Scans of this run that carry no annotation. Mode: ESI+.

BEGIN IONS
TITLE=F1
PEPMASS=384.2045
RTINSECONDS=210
70.026 100
71.030 8
86.062 9
110.038 13
116.039 11
120.050 14
180.090 12
181.093 12
186.069 19
197.080 11
203.098 13
207.091 10
215.118 49
217.114 12
229.136 20
243.096 10
245.120 14
257.126 12
266.151 14
267.117 18
285.123 9
302.148 23
END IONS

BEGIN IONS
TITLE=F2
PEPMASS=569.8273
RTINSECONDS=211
70.026 32
116.040 35
120.051 20
171.125 26
183.126 25
185.142 29
199.087 18
211.125 35
213.139 35
215.119 21
217.114 22
227.085 30
229.136 95
244.113 31
245.097 100
255.097 17
263.124 27
342.171 38
358.191 22
360.183 41
455.260 33
472.289 18
END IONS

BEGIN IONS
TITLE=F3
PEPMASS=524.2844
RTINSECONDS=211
70.026 96
86.061 36
98.062 27
110.040 59
116.040 49
120.050 91
169.051 55
181.075 57
183.127 30
215.119 89
217.115 36
225.119 46
229.137 100
245.099 87
266.114 28
282.146 66
310.143 89
342.170 64
395.220 40
410.161 74
411.197 30
455.260 25
END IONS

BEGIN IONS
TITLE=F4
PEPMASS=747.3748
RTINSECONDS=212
70.026 9
86.061 8
116.040 8
136.048 4
183.126 4
211.124 6
229.136 6
233.111 100
234.114 16
261.108 43
262.111 8
279.121 10
372.183 9
376.178 27
377.181 7
469.240 15
470.243 4
604.313 5
END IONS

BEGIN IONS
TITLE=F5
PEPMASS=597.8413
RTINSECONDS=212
70.026 12
120.051 16
142.096 50
199.087 36
227.085 62
229.100 22
241.174 19
244.113 25
245.110 16
269.171 19
283.094 14
342.172 59
343.174 15
344.171 100
345.174 19
427.264 18
455.260 56
456.264 16
472.288 19
555.328 17
583.323 88
584.326 35
END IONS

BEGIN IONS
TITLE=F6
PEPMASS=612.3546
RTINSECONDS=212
70.026 19
142.096 49
171.125 68
183.126 16
199.086 34
199.123 99
200.126 15
217.115 16
227.085 58
229.100 26
229.137 35
230.097 21
245.102 33
342.171 36
344.171 100
345.174 20
427.265 15
455.260 37
472.289 15
555.330 15
583.324 67
584.329 27
END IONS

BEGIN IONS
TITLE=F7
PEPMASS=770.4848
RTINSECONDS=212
199.123 8
245.112 6
279.156 5
342.171 4
360.183 5
376.215 13
473.272 100
474.275 30
475.277 5
572.342 6
END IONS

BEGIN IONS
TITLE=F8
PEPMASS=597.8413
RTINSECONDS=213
70.026 24
116.040 23
120.050 24
142.095 57
183.127 32
199.087 47
211.124 39
227.084 72
229.100 29
245.110 26
247.104 48
255.097 29
275.099 36
283.093 34
326.195 22
342.171 71
344.172 100
360.182 26
455.260 60
473.273 39
583.323 86
584.326 36
END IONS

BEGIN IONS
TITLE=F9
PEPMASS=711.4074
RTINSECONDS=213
197.107 6
199.087 20
211.124 6
227.084 39
228.087 5
229.099 13
229.136 9
247.112 7
296.183 6
298.163 13
326.160 6
326.196 7
342.171 9
344.171 100
345.174 19
397.237 22
398.240 5
455.260 11
496.309 26
497.313 8
583.323 32
584.326 12
END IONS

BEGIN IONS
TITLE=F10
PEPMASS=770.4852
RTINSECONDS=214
199.123 9
217.114 5
229.136 4
245.112 7
279.157 5
342.171 4
360.183 6
376.214 13
473.272 100
474.275 29
475.277 5
572.342 5
END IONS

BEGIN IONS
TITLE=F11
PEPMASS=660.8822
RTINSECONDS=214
70.026 7
169.109 13
197.108 25
199.087 23
227.084 50
229.100 17
245.098 14
247.112 9
295.176 7
296.184 36
297.187 7
326.160 7
342.171 15
344.172 100
345.175 18
395.257 16
427.265 7
455.260 17
472.287 7
492.315 8
583.324 32
584.326 13
END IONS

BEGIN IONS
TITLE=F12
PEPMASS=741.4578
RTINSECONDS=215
120.050 4
142.095 17
217.114 7
241.174 7
245.111 9
269.171 6
279.156 7
342.171 4
360.183 6
376.215 18
377.218 4
473.272 100
474.275 31
475.277 5
END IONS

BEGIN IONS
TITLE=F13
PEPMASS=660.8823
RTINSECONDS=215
70.027 9
169.109 16
197.107 29
199.087 25
227.084 51
229.100 19
229.136 14
230.097 8
245.098 15
247.113 9
296.184 37
297.186 8
326.160 8
342.171 16
344.171 100
345.174 20
395.258 17
455.260 18
472.287 8
492.315 8
583.323 36
584.326 14
END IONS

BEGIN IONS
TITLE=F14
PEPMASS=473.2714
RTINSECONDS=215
70.026 8
91.019 8
118.035 29
145.075 7
174.104 89
175.107 14
215.100 54
215.117 49
216.103 9
216.120 7
231.131 100
232.134 19
243.096 10
259.128 45
260.132 10
360.183 42
361.186 12
473.270 6
END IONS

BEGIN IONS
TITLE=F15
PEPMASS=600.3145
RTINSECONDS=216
70.026 10
116.039 13
120.050 6
180.017 6
183.127 47
184.130 5
211.124 34
212.127 7
217.114 5
227.083 6
229.136 16
230.095 6
245.113 6
247.102 100
248.105 16
263.123 5
275.099 43
276.101 7
326.196 11
342.170 7
360.182 5
372.157 9
END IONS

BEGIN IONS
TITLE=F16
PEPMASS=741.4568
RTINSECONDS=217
120.050 4
142.096 16
195.091 4
217.114 7
229.136 6
241.173 7
244.112 25
245.112 11
269.170 6
273.182 11
279.156 6
301.178 19
342.170 5
360.182 6
376.215 17
398.236 6
440.244 4
473.271 100
474.275 30
475.277 6
497.308 6
END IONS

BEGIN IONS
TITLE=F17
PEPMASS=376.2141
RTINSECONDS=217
91.020 8
106.033 29
118.035 21
132.052 5
174.104 100
175.107 14
217.114 30
218.118 4
231.131 27
259.127 5
263.123 47
264.126 8
END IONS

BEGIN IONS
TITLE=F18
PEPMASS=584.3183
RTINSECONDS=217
70.026 7
116.040 13
164.020 6
183.127 45
184.130 6
211.124 36
212.128 6
219.095 6
229.137 24
231.106 100
232.109 13
236.122 11
255.096 4
259.103 37
260.107 6
263.124 9
326.196 31
356.164 6
360.181 10
END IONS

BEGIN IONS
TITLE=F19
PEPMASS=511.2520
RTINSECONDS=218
130.036 15
227.100 100
228.103 17
229.136 7
255.097 81
256.100 16
283.094 16
END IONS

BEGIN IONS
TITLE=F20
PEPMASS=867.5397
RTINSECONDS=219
169.109 6
197.108 14
255.097 5
296.184 23
297.187 4
360.183 4
367.262 5
376.215 8
395.258 10
473.272 100
474.275 28
475.278 5
492.314 5
572.342 5
867.539 20
END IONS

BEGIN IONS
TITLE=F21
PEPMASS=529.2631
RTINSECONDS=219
130.036 8
227.099 87
228.103 15
229.136 13
255.097 100
256.100 20
283.094 27
284.097 5
END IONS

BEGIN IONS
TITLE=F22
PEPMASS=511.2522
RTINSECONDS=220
70.026 4
130.037 14
227.100 100
228.103 17
229.137 8
255.097 78
256.100 15
268.056 6
283.094 17
335.140 5
END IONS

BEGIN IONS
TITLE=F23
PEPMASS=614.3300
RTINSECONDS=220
70.027 6
116.040 9
183.127 41
184.129 6
194.035 9
211.124 31
212.127 4
229.137 13
231.107 8
259.103 28
261.119 100
262.122 15
287.100 5
289.116 34
290.120 7
326.196 11
386.173 6
498.231 4
611.317 12
612.319 6
END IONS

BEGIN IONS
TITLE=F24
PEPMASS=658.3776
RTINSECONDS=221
70.026 13
116.040 8
120.051 7
183.127 11
195.092 6
211.124 12
217.114 8
229.136 27
230.095 8
244.112 9
245.097 100
246.101 12
296.184 6
326.196 8
342.171 22
360.183 7
427.264 10
455.262 18
472.288 8
583.324 31
584.326 12
638.353 7
END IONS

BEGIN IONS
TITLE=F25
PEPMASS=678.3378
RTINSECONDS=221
116.040 8
183.127 51
184.130 6
211.124 47
212.127 6
229.137 8
258.047 19
325.130 100
326.133 20
326.196 19
327.199 5
353.126 50
354.129 11
450.183 10
563.271 4
END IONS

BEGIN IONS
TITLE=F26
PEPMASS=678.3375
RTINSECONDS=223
116.040 9
183.127 50
184.130 6
211.124 45
212.127 6
229.136 11
240.035 4
258.046 19
325.130 100
326.132 19
326.195 19
327.199 4
353.126 47
354.129 11
450.183 9
END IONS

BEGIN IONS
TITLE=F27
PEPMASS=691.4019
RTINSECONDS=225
70.026 22
116.040 17
183.127 36
199.086 28
211.124 59
217.114 17
227.084 52
229.100 18
229.137 31
245.107 29
250.103 31
326.196 40
342.170 37
344.171 100
345.175 20
363.193 33
455.260 38
472.287 17
573.340 21
583.323 90
584.325 33
688.403 23
END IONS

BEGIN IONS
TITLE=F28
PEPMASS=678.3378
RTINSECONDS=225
70.026 10
116.039 14
183.127 57
184.129 5
211.124 51
212.126 6
217.114 5
229.137 33
244.112 9
245.103 9
258.047 21
271.128 6
325.130 100
326.132 21
326.197 26
327.199 6
353.126 45
354.131 9
360.181 5
376.214 6
450.181 8
473.272 20
END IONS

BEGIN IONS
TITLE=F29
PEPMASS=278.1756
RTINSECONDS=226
91.019 47
105.037 55
115.023 15
117.039 65
129.041 24
141.043 10
155.060 43
178.054 33
179.062 36
191.064 100
192.069 29
193.078 16
203.065 33
204.072 32
205.080 56
206.084 10
217.082 12
218.090 70
219.093 12
233.114 84
234.118 14
278.175 40
END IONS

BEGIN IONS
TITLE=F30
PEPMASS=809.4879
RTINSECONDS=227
245.109 5
342.171 7
360.182 4
376.214 12
473.271 100
474.275 30
475.277 6
572.343 5
751.438 5
END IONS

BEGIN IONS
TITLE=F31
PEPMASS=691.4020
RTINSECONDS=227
70.027 14
116.039 18
183.127 51
211.124 100
212.128 12
222.105 25
227.084 19
229.137 48
245.098 15
250.102 73
326.196 77
327.199 18
335.198 20
344.171 28
363.193 88
364.197 18
460.251 30
573.338 43
574.340 16
583.323 25
688.404 46
689.408 27
END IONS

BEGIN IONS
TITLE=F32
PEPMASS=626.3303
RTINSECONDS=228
70.027 5
116.040 10
183.127 54
184.130 6
188.023 5
206.036 13
211.124 43
212.127 6
229.137 8
273.120 100
274.123 18
301.117 58
302.120 11
326.196 15
398.175 18
399.178 5
623.032 9
END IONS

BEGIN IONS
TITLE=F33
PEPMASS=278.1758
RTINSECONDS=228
91.019 45
105.037 52
115.023 12
117.039 66
129.041 22
141.042 8
155.060 36
178.054 28
179.062 35
191.064 100
192.069 28
193.079 16
203.065 32
204.072 32
205.080 54
206.084 9
217.082 12
218.090 63
219.093 11
233.114 75
234.118 10
278.176 31
END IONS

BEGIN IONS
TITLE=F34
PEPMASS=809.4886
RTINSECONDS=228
245.110 5
342.171 7
360.183 6
376.215 12
473.271 100
474.275 30
475.277 6
572.344 5
751.439 5
END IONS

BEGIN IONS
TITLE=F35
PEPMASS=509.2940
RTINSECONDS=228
70.026 52
71.030 5
86.061 7
116.039 30
120.050 10
156.076 28
183.128 15
206.036 7
211.124 7
217.115 7
227.097 6
229.136 19
245.102 7
253.138 9
273.119 50
274.122 6
281.136 100
282.139 23
301.117 11
331.113 5
342.169 5
399.143 9
END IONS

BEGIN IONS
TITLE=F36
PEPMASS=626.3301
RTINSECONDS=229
70.026 5
116.040 10
183.127 54
184.130 7
188.023 5
206.036 14
211.124 40
212.128 6
229.136 8
273.120 100
274.123 18
301.117 55
302.120 11
326.196 12
398.175 15
623.032 7
END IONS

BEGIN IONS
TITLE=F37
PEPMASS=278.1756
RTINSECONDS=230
91.019 47
105.037 56
115.023 14
117.039 66
129.041 24
141.043 9
155.060 40
178.054 36
179.062 39
191.064 100
192.069 29
193.078 15
203.065 34
204.072 35
205.081 54
206.084 9
217.082 12
218.090 74
219.093 15
233.114 91
234.118 11
278.175 38
END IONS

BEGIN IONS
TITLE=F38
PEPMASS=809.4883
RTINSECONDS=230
211.124 4
229.137 5
245.111 5
342.171 7
360.183 8
376.214 12
473.271 100
474.275 30
475.277 6
572.342 5
751.439 5
END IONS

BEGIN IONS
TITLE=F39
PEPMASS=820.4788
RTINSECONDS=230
70.026 10
183.127 27
211.124 40
215.120 10
229.136 48
230.096 10
244.112 22
245.098 15
326.196 20
342.172 11
344.171 17
360.182 20
376.216 12
415.213 10
473.271 100
474.275 34
495.257 10
763.937 50
764.438 40
764.942 25
765.443 11
820.477 29
END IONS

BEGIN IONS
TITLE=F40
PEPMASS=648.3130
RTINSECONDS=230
70.026 7
116.040 7
183.128 5
211.124 6
229.137 17
230.095 4
244.112 10
245.109 4
251.122 5
295.104 12
326.194 4
348.180 11
438.170 7
461.268 9
505.251 9
532.270 11
533.273 4
551.258 19
552.263 6
645.359 35
646.363 13
648.313 100
END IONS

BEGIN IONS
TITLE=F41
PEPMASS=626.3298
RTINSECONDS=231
70.026 9
116.039 13
183.127 55
184.130 7
188.023 4
206.036 13
211.124 38
212.126 5
229.136 17
273.120 100
274.123 18
301.116 50
302.120 9
326.196 12
398.174 13
623.031 24
624.032 6
END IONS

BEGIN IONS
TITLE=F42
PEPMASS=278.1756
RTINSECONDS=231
84.045 9
91.019 41
105.037 44
115.023 13
117.039 68
129.040 25
141.043 12
155.060 36
178.054 25
179.061 34
191.063 100
192.069 25
193.079 21
203.064 30
204.072 32
205.080 54
217.081 12
218.089 59
219.095 9
233.114 66
234.117 9
278.175 32
END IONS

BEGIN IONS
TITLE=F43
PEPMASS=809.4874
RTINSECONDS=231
183.126 5
211.124 7
217.114 4
229.137 13
244.112 18
245.110 9
326.197 8
342.171 8
344.173 4
360.182 9
376.215 12
473.272 100
474.274 27
475.279 6
548.320 6
572.344 4
751.438 5
791.449 13
792.451 7
END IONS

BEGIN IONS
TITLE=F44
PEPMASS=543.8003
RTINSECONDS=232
70.027 36
86.061 13
116.040 82
120.051 14
183.126 21
211.123 19
215.120 22
217.114 15
221.110 13
229.137 100
230.141 12
233.121 24
245.109 12
252.060 20
261.119 25
266.112 14
268.092 15
280.130 19
296.089 33
324.085 21
358.181 17
473.271 21
END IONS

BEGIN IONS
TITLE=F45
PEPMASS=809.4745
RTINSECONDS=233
183.127 9
211.123 10
229.137 28
244.112 100
245.110 18
293.172 7
324.196 12
326.197 14
344.172 8
352.193 15
360.183 14
376.215 10
419.263 7
440.244 14
473.271 92
474.275 32
520.329 8
548.322 40
549.324 14
662.389 11
791.448 64
792.450 30
END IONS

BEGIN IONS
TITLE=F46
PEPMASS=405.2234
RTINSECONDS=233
70.027 41
86.060 19
130.035 66
147.050 61
158.034 17
169.109 28
195.127 25
211.162 40
223.125 100
227.084 52
229.116 57
239.158 40
243.133 50
244.111 76
293.173 42
320.186 29
324.197 70
325.198 17
342.206 69
352.192 26
370.204 29
391.262 37
END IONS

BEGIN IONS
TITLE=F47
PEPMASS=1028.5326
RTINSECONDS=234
229.137 39
244.112 9
245.100 13
286.163 11
326.196 10
344.170 11
360.180 6
374.178 11
383.220 100
384.223 21
399.195 8
402.173 49
403.178 13
499.230 10
583.322 10
627.352 24
628.350 9
646.302 17
647.306 8
827.431 10
828.433 6
1028.533 22
END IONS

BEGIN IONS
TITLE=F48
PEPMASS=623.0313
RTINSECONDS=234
70.026 8
116.040 6
183.128 5
217.113 7
229.137 10
245.112 5
289.930 7
326.197 9
331.945 12
351.950 8
359.151 10
393.963 24
413.971 14
415.966 13
455.983 18
457.978 7
475.989 22
477.985 36
540.004 100
541.008 11
558.015 30
623.032 99
END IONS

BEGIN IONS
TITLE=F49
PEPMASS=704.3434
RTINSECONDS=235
70.026 9
116.039 15
183.126 43
184.129 7
211.124 43
212.128 6
215.120 8
229.136 32
233.110 5
244.112 15
245.105 6
263.124 6
284.053 10
326.196 29
327.158 6
351.135 100
352.138 21
360.184 7
379.131 50
380.133 10
473.271 5
476.189 9
END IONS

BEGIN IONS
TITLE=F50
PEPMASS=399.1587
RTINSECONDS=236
167.036 15
185.049 34
186.052 4
195.034 7
213.046 21
248.102 14
266.113 100
267.117 20
END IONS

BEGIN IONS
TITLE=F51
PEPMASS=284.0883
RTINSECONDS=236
140.022 7
167.036 100
168.039 10
185.049 100
186.053 10
195.033 6
213.046 22
238.080 23
END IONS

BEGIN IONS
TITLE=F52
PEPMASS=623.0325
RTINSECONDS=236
183.127 6
229.136 8
289.930 7
311.936 4
326.196 5
329.947 5
331.942 11
351.950 8
353.945 5
373.956 5
393.963 26
413.971 15
415.966 14
455.982 20
457.979 7
475.989 23
477.985 41
478.982 4
540.004 98
541.007 10
558.014 32
623.032 100
END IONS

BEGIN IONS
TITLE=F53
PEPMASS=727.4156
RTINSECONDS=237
70.026 8
116.039 12
136.047 8
183.127 25
211.124 16
215.120 14
229.137 100
230.139 15
244.112 12
245.098 10
259.104 10
261.119 63
262.122 10
289.116 55
290.119 10
301.114 8
326.195 9
344.173 8
360.182 8
386.173 15
439.286 12
473.273 8
END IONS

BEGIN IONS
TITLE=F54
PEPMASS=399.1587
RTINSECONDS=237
167.036 13
185.048 33
186.052 5
195.034 7
213.046 21
248.101 14
266.113 100
267.117 20
END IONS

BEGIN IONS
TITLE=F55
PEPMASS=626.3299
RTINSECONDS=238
70.026 9
116.040 15
183.126 78
184.130 10
188.023 15
206.035 23
211.124 63
212.127 9
229.136 12
273.120 100
274.123 18
301.116 68
302.120 13
326.195 20
327.198 4
398.174 24
399.177 8
623.031 32
624.034 6
END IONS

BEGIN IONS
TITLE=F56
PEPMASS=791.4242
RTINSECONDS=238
70.027 5
183.126 22
211.124 11
229.136 100
230.139 12
244.112 7
258.047 6
325.130 70
326.133 13
326.194 6
353.126 63
354.129 12
439.286 14
440.287 4
450.183 14
451.187 4
563.270 11
791.427 5
END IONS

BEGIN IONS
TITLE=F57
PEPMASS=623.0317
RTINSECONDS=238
70.026 8
116.040 14
183.127 77
184.129 6
188.023 16
206.036 21
211.124 58
212.127 6
229.137 11
273.120 100
274.123 13
301.117 65
302.120 8
326.196 17
393.963 5
398.174 21
455.982 6
475.989 6
477.985 10
540.003 27
558.015 8
623.032 26
END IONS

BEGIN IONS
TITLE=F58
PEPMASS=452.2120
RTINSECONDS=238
105.037 14
120.050 11
132.052 9
146.034 6
146.070 4
188.121 100
189.124 19
233.146 15
234.131 5
277.140 13
331.154 7
407.192 5
424.217 25
425.218 8
449.246 6
END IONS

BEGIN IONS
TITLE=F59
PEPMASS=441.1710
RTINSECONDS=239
167.036 11
185.049 30
195.034 7
212.062 6
213.046 25
248.101 10
266.113 100
267.117 22
280.130 14
296.090 24
297.093 5
END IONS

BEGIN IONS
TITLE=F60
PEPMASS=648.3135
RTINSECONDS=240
70.026 2
116.040 2
138.025 2
183.127 3
211.124 2
217.100 4
229.137 4
244.113 4
251.121 2
296.090 6
297.120 2
324.087 12
348.179 5
349.182 1
437.179 2
438.171 7
439.174 2
505.251 9
506.257 3
551.258 24
552.261 7
648.312 100
END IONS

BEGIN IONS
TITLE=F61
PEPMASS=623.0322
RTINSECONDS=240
70.026 8
116.040 14
183.127 77
184.130 7
188.023 15
206.036 22
211.124 54
212.127 5
229.136 11
273.120 100
274.123 12
301.117 60
302.120 9
326.196 15
393.963 6
398.175 19
455.983 6
475.989 7
477.985 12
540.004 29
558.014 9
623.032 29
END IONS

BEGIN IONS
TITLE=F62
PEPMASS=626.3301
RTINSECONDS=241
70.026 11
116.040 15
183.127 75
184.130 9
188.024 18
206.036 25
211.124 49
212.127 7
229.137 10
273.120 100
274.123 16
301.117 56
302.119 10
326.196 13
398.175 16
399.178 5
623.031 20
624.034 4
END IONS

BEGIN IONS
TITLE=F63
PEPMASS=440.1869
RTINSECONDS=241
167.036 12
185.048 33
195.034 8
213.046 25
248.101 5
266.113 39
267.116 5
280.130 100
281.133 24
296.090 9
308.126 7
END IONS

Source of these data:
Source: Staphylococcus sp.
Instrument: impact HD
Preparation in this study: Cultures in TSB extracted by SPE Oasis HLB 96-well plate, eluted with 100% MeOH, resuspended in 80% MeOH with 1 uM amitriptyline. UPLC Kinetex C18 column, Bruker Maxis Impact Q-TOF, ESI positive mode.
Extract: SPE HLB, 100% MeOH elution
Setting: human skin isolate
Medium: TSB
Material: culture extract of skin isolate
Project: Human Skin Microbiome Isolates
Repository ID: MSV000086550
